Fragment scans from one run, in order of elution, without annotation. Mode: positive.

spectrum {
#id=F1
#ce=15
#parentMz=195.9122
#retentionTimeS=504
#Product m/z,Height
115.3055,625
129.0681,1000
140.0480,583
}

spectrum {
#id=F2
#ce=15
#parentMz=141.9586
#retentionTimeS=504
#Product m/z,Height
126.4397,229
128.0601,1000
}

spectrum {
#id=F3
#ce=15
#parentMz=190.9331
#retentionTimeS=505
#Product m/z,Height
134.7924,269
151.0513,1000
}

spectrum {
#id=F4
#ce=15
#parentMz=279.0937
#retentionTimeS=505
#Product m/z,Height
115.0571,39
122.9993,43
134.0943,66
154.0780,51
160.1133,36
171.0348,95
174.0557,37
177.1021,65
201.0470,1000
202.0475,62
230.0583,33
236.1034,36
254.1345,39
279.0934,427
}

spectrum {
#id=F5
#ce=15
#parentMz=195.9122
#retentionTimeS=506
#Product m/z,Height
100.0441,593
135.8869,556
138.9514,1000
141.0910,889
142.0783,704
160.0112,556
166.0760,963
186.2093,519
}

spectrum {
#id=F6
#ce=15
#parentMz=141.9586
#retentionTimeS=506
#Product m/z,Height
128.0639,1000
}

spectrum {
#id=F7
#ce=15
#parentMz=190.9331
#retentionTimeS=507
#Product m/z,Height
105.0708,309
116.2830,291
163.0537,1000
}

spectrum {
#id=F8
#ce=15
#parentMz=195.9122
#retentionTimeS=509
#Product m/z,Height
120.9540,1000
128.0624,536
129.9630,536
156.9648,607
163.0729,821
168.0797,679
}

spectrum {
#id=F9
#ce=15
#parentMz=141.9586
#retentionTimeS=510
#Product m/z,Height
127.0553,1000
128.0630,861
}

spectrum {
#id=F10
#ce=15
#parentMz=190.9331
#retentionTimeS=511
#Product m/z,Height
133.8982,1000
179.8320,1000
}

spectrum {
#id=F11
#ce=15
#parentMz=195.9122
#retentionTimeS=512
#Product m/z,Height
115.9592,417
118.9220,422
131.1686,511
138.9504,489
140.9495,1000
154.0566,809
170.0254,766
184.0860,447
}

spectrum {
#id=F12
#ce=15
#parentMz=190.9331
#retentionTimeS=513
#Product m/z,Height
123.0457,500
128.0642,739
148.0634,433
149.1201,326
178.0807,1000
189.0724,370
}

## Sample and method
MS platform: Waters SYNAPT G2-S
